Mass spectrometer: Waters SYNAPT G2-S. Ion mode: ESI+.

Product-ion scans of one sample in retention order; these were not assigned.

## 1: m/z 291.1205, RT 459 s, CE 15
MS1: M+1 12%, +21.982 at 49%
116.052   42
134.094   53
135.930   78
139.037   42
151.113   58
181.130   53
194.913   64
204.111   42
206.900   53
209.134   78
219.061   42
235.127   56
251.176   100
254.139   100
270.110   69
273.048   39

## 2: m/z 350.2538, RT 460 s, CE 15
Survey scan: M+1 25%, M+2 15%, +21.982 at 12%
106.073   69
115.094   89
121.100   51
124.989   66
140.912   57
143.087   54
143.093   59
145.089   43
171.080   91
171.121   54
172.098   54
186.902   63
188.009   43
191.152   43
202.075   100
217.158   66
222.076   97
223.103   51
228.910   43
251.118   54
252.193   63
254.840   43
269.096   94
269.109   74
294.138   94
311.138   74
320.210   51
332.260   43

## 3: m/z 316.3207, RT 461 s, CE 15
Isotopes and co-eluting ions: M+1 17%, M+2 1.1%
108.081   62
109.012   55
118.001   100
125.979   55
126.037   60
141.120   69
143.080   64
145.841   66
163.035   91
175.113   50
181.015   50
212.795   72
214.899   48
215.266   55
222.979   59
223.869   59
235.004   62
244.723   67
250.054   98
261.298   57
263.153   71
266.061   62
275.189   48
278.114   52
286.305   55
300.068   59
307.955   53
309.086   95

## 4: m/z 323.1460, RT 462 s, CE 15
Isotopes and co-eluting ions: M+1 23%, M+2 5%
118.087   35
144.932   42
148.934   35
164.062   40
167.063   91
189.069   40
191.954   33
200.010   44
206.062   31
209.796   33
214.165   100
224.871   53
244.738   62
247.860   35
249.914   51
258.099   38
263.158   38
284.105   40
295.188   31
296.121   40
301.167   25
304.853   96
305.291   56
313.960   56

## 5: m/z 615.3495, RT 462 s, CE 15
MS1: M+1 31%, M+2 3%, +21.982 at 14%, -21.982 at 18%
177.055   37
179.951   29
235.837   59
261.767   41
312.874   37
335.008   59
364.821   35
366.174   49
386.460   37
392.801   45
406.695   37
427.866   33
430.193   39
439.316   88
441.300   49
462.716   29
466.266   45
481.248   33
502.141   39
502.724   39
502.748   37
509.142   29
523.478   33
536.735   45
550.531   55
553.347   29
609.659   55
615.349   100

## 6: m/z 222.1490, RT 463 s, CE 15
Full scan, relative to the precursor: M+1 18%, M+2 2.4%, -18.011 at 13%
120.955   78
144.076   100
148.114   41
177.050   62
178.125   62
184.073   38
184.212   54
213.857   41
220.102   46

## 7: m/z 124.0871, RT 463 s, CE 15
124.088   100

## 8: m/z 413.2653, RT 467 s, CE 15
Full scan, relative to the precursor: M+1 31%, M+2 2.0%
126.095   38
131.087   37
142.077   37
149.131   79
159.113   29
160.087   27
161.131   85
189.124   33
191.044   62
198.022   54
208.933   46
225.106   46
233.020   46
244.887   33
253.138   42
276.761   29
300.966   33
313.776   27
314.844   81
325.031   44
335.034   100
387.136   29
395.307   27
398.233   29
413.259   58

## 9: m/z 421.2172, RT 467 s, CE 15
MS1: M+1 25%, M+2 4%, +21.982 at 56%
140.961   30
161.019   91
189.132   41
193.053   67
203.155   89
224.028   85
225.108   61
230.834   35
233.989   50
236.870   35
238.869   39
239.116   100
239.182   43
240.868   48
263.882   46
264.899   33
266.170   50
288.932   54
289.178   63
306.923   59
341.265   39
381.143   50
386.795   43

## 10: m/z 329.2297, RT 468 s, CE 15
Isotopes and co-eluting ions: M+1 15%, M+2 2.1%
100.984   23
121.041   15
124.903   35
159.019   19
160.054   16
165.095   27
175.016   15
182.024   18
193.078   30
206.941   22
211.825   26
222.146   19
229.097   17
232.141   15
258.149   19
259.116   100
271.141   24
283.121   30
286.177   16
286.997   16
298.135   15
299.155   48
329.231   51

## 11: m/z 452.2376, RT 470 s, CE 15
145.101   37
154.974   63
187.005   37
197.066   39
203.176   46
215.090   56
221.003   46
267.013   39
275.126   46
278.051   56
281.839   49
284.925   41
286.836   39
309.928   71
326.264   39
339.107   100
340.819   61
353.216   41
359.331   59
360.958   54
393.308   63
405.186   39
411.141   37
413.263   46
430.859   46
432.245   68
444.170   39

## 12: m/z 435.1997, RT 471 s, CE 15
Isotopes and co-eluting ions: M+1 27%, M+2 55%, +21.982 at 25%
109.101   47
119.018   100
209.062   31
209.129   32
210.122   56
247.219   40
259.061   44
259.166   38
307.091   40
315.085   82
318.810   25
320.174   35
322.859   35
330.193   27
343.157   51
349.163   64
349.740   93
356.116   27
375.255   93
388.714   38
388.957   42
410.189   56
418.245   56

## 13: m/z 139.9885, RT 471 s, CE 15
102.037   100

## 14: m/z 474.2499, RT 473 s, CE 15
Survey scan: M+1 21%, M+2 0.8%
113.153   21
113.840   14
119.103   13
169.209   14
186.153   15
202.860   13
206.134   15
214.844   19
241.302   13
241.773   19
273.923   13
311.018   25
322.824   18
324.755   17
330.753   14
333.774   13
335.732   13
357.248   18
361.352   16
363.407   18
368.022   16
371.231   19
394.171   16
402.367   18
423.194   24
424.986   16
430.923   14
474.251   100

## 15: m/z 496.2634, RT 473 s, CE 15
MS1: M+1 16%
145.100   23
169.127   34
174.900   34
183.083   27
190.936   23
199.023   25
203.070   25
217.198   25
245.037   34
250.298   31
284.872   35
321.240   49
323.295   28
333.139   28
336.405   31
343.093   30
377.880   34
388.848   57
404.789   28
408.196   33
415.175   27
430.799   27
441.050   25
446.922   28
455.321   29
471.506   34
484.487   30
496.258   100

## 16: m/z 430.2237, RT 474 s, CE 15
137.057   38
164.916   31
165.868   47
197.136   42
220.925   64
227.971   89
248.052   38
251.891   36
269.152   58
284.843   82
295.128   38
298.887   47
307.266   58
332.332   33
348.734   40
375.056   47
383.207   36
387.164   36
395.218   100
404.036   33
414.352   44

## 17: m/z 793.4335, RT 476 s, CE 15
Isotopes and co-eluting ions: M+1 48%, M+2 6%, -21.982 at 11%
229.890   25
252.875   23
255.151   28
268.848   39
320.864   22
322.876   46
375.136   45
414.866   23
434.883   30
452.846   23
478.732   28
481.221   20
484.969   25
486.809   29
509.714   28
546.895   29
599.600   59
611.734   42
615.301   23
619.031   35
655.884   22
666.137   54
679.490   23
688.129   41
692.648   32
712.137   48
779.410   100
793.424   45

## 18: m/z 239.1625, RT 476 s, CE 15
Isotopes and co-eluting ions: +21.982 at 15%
113.016   69
115.054   54
130.963   46
140.885   66
174.902   60
191.021   100

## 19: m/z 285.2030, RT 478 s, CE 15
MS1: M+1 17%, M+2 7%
106.086   52
107.085   30
109.101   65
112.027   87
119.088   33
128.061   52
130.890   33
144.089   37
175.111   41
184.036   30
195.824   65
211.150   65
227.202   100
239.070   35
255.225   41
258.725   30
261.782   65
271.060   30
276.334   41

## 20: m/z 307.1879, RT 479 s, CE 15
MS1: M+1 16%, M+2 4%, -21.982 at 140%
106.072   25
108.046   38
121.027   56
124.872   29
128.051   100
157.073   29
162.973   56
166.081   42
181.045   33
184.889   31
201.059   35
209.875   35
276.989   40

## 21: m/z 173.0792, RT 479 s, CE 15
145.089   67
157.091   50
161.117   100
168.150   79

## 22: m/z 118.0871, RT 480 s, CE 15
118.084   100
118.089   89

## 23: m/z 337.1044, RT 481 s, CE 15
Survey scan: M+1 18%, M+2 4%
117.008   7
126.884   8
140.878   11
153.108   8
155.140   13
157.811   11
164.035   9
167.205   8
176.184   15
188.093   7
214.912   14
219.208   8
233.765   8
234.268   7
240.225   10
247.273   16
260.185   8
278.826   8
294.307   9
296.298   16
298.971   8
299.876   31
301.074   9
316.696   8
319.984   8
329.327   10
333.743   8
337.106   100

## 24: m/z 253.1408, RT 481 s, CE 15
106.074   100
107.956   31
118.075   53
129.906   33
140.071   26
145.100   31
154.077   28
157.105   28
166.087   34
174.137   52
183.065   64
196.074   47
204.126   24
212.153   29
215.178   31
216.886   45
238.855   45

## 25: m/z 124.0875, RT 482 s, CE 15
123.093   100

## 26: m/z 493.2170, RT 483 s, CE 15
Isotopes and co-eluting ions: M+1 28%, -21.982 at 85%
162.937   55
171.115   60
184.077   43
187.821   45
252.054   52
260.905   52
291.017   50
304.862   40
313.215   40
319.190   69
324.865   95
337.107   67
338.059   88
340.847   50
342.215   62
342.846   45
343.835   40
352.179   50
357.104   83
361.241   48
364.814   60
382.829   45
385.412   57
398.208   60
413.067   48
419.109   45
437.272   100
448.284   45

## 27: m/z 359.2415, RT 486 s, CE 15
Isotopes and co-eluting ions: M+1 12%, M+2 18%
120.855   1
131.089   1
174.130   1
214.899   1
222.904   1
237.934   1
239.075   1
241.097   1
272.310   1
282.875   1
297.915   1
298.240   1
311.085   1
314.042   1
338.309   1
343.255   1
344.838   1
344.850   1
349.342   1
352.227   1
354.341   1
355.842   1
359.241   100

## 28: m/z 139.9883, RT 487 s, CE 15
138.546   84
139.085   100

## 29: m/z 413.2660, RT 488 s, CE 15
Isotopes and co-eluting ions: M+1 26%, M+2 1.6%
132.988   41
173.133   31
224.913   29
230.996   32
244.858   36
254.924   31
255.134   63
267.174   49
276.713   49
276.802   54
288.092   53
300.883   32
301.133   25
304.860   25
313.152   68
320.856   37
327.026   32
329.173   53
329.196   39
372.173   46
379.216   31
380.191   75
384.199   25
387.747   25
396.222   100
396.237   61

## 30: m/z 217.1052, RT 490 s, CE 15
115.052   100
115.056   46
117.071   27
128.052   29
145.077   31
163.034   37
173.090   27
194.215   41
202.078   35

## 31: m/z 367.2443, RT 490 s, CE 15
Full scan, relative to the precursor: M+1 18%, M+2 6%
122.959   48
123.012   48
130.106   48
133.102   42
140.042   45
161.106   100
169.048   85
184.888   100
184.894   26
199.024   60
213.042   66
222.908   48
230.151   63
244.892   66
252.877   79
254.840   57
260.006   100
334.401   66
334.765   57

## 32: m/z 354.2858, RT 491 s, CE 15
132.932   47
145.104   27
148.087   25
164.871   25
173.055   34
174.067   34
185.100   25
190.096   32
200.868   46
201.169   69
215.075   34
231.123   37
263.785   100
272.139   36
273.153   27
288.928   25
297.760   54
301.694   49
311.104   29

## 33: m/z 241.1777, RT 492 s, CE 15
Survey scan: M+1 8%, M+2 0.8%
103.935   100
112.059   52
112.110   44
114.063   38
116.949   38
117.117   56
121.095   61
121.100   54
121.875   85
123.059   37
123.076   37
158.097   46
168.136   67
170.026   50
174.856   42
176.852   90
181.074   85
186.153   58
190.870   92
195.032   79
202.013   87
204.995   90
208.267   58
211.773   56
217.846   88
228.169   62
228.197   46
229.881   63

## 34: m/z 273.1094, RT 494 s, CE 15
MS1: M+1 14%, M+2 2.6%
121.066   38
130.068   81
131.074   38
136.971   50
183.044   45
216.012   54
233.174   52
257.121   60
258.050   100

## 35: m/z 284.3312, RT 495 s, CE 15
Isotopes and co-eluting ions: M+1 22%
114.923   68
130.067   66
157.944   63
182.107   37
186.106   37
189.093   37
227.117   63
284.335   100

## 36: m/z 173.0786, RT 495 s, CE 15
116.063   53
119.089   63
119.133   67
127.057   100
159.075   57

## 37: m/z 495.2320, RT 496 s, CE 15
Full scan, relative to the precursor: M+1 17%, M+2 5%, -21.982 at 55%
145.932   50
158.962   55
184.944   38
188.892   75
223.116   60
231.133   43
244.856   38
270.241   38
283.263   90
298.279   83
300.882   96
304.853   38
309.100   40
321.032   45
327.842   100
340.745   62
342.842   65
343.850   55
348.857   52
349.237   38
360.853   65
366.882   40
390.798   43
409.096   38
436.192   45
439.081   98
479.255   60
495.233   77

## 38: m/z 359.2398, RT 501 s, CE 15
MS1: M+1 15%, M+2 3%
109.965   12
114.986   12
133.035   8
134.145   10
135.057   7
135.892   7
153.173   7
154.155   8
158.817   9
160.857   7
163.860   11
170.884   9
207.067   7
207.242   9
208.961   7
217.749   7
224.027   11
231.999   9
244.854   9
250.729   8
269.088   13
289.988   9
324.795   7
326.833   8
338.413   9
340.701   7
348.159   8
359.241   100

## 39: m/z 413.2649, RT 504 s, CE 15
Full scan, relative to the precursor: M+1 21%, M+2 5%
153.060   33
177.128   52
194.964   36
215.105   40
224.025   100
264.174   43
288.068   62
300.886   45
343.842   93
347.251   40
358.201   43
373.159   48

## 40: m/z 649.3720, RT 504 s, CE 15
178.956   42
194.946   40
226.950   48
233.258   83
244.003   29
246.895   29
250.071   63
252.883   38
276.088   44
314.142   40
344.856   42
372.846   67
378.974   37
389.184   48
408.776   48
420.863   37
424.904   48
447.085   67
466.790   54
468.816   39
468.827   66
475.352   42
493.408   48
533.415   44
554.691   40
584.682   35
587.795   100
590.812   46

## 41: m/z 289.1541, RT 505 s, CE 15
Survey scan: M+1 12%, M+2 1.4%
110.039   55
120.034   96
120.084   54
122.986   54
135.930   54
155.156   62
177.925   68
184.971   62
186.087   54
188.222   62
215.117   59
218.873   59
221.803   66
224.115   59
234.009   55
236.135   98
262.136   54
266.113   86
267.052   54
271.272   54
271.729   52
273.733   62
275.073   64
275.919   86
275.990   100
282.004   57
282.336   54
287.212   54

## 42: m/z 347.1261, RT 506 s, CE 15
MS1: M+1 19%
124.853   44
132.096   39
133.029   37
146.048   71
154.903   44
172.914   44
182.195   85
212.002   51
216.236   59
222.915   56
234.029   68
261.148   37
264.861   39
276.057   78
284.868   59
290.030   44
298.261   44
306.883   83
307.150   54
311.039   100
314.804   49
341.659   39
347.126   34

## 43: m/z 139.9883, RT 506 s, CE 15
101.561   95
124.077   100

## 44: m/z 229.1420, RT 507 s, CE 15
121.105   43
143.085   57
144.085   26
151.041   47
158.100   100
161.091   26
184.115   32

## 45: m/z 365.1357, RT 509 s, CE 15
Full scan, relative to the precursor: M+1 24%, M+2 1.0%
103.982   61
117.061   45
144.933   45
155.957   79
165.827   70
165.852   42
173.078   49
175.098   100
203.917   55
222.898   67
222.911   88
258.995   61
263.063   94
272.183   70
282.883   85
319.268   73
326.215   58
334.107   45
365.136   96

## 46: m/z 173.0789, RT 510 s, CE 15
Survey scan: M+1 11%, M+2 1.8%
133.055   57
134.084   81
141.074   84
142.080   68
148.107   100
149.065   76
157.977   49
159.080   38
159.101   65
173.080   57

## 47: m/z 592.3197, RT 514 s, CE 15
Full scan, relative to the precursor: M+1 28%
113.039   3
141.053   3
158.003   3
170.050   4
282.158   4
286.873   3
288.320   3
339.664   2
361.686   6
363.861   3
369.650   3
375.912   3
389.835   3
401.214   3
406.974   3
409.107   3
411.380   3
416.400   2
423.341   3
425.979   5
449.306   3
491.266   3
493.090   2
496.547   3
575.344   3
581.582   3
582.323   3
592.323   100

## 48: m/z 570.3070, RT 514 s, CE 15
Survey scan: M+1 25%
191.039   1
242.849   1
260.309   4
262.898   2
269.309   1
286.131   1
297.102   2
298.881   2
302.843   1
312.869   2
322.861   2
337.405   2
361.177   2
398.417   6
400.467   2
444.754   1
475.131   2
480.249   3
486.559   2
503.430   2
503.534   1
517.771   4
533.806   2
540.033   2
557.583   2
567.286   2
567.951   2
570.308   100

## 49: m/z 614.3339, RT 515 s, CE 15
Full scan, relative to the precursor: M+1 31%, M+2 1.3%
243.937   58
255.958   41
340.354   39
384.004   36
411.794   37
420.815   47
432.738   88
449.231   59
452.727   63
466.725   34
466.851   39
481.143   34
501.074   51
508.528   54
509.544   71
517.035   39
526.897   42
531.323   51
541.683   54
543.378   69
543.923   37
548.344   100
556.710   39
558.925   51
576.268   47
581.489   36
612.223   53
614.332   95

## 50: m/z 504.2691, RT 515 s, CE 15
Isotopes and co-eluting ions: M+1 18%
139.075   4
166.085   9
167.007   5
171.064   6
181.163   4
185.080   6
199.094   5
200.924   4
227.126   4
247.125   4
251.159   5
254.837   7
288.150   5
326.840   6
375.197   6
392.861   5
410.420   6
421.860   9
435.309   6
441.742   6
456.250   15
463.250   6
479.249   5
480.254   6
483.896   8
488.435   5
501.465   6
504.266   100

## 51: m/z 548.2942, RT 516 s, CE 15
167.019   10
186.910   13
222.909   16
228.030   7
239.174   9
244.886   11
297.100   10
328.852   6
330.957   13
340.781   6
344.819   8
366.822   7
368.810   8
370.188   6
386.811   6
392.171   6
397.197   8
412.117   9
412.788   8
413.212   7
426.744   6
432.139   6
441.788   6
475.026   7
491.191   6
507.449   6
528.362   14
548.298   100
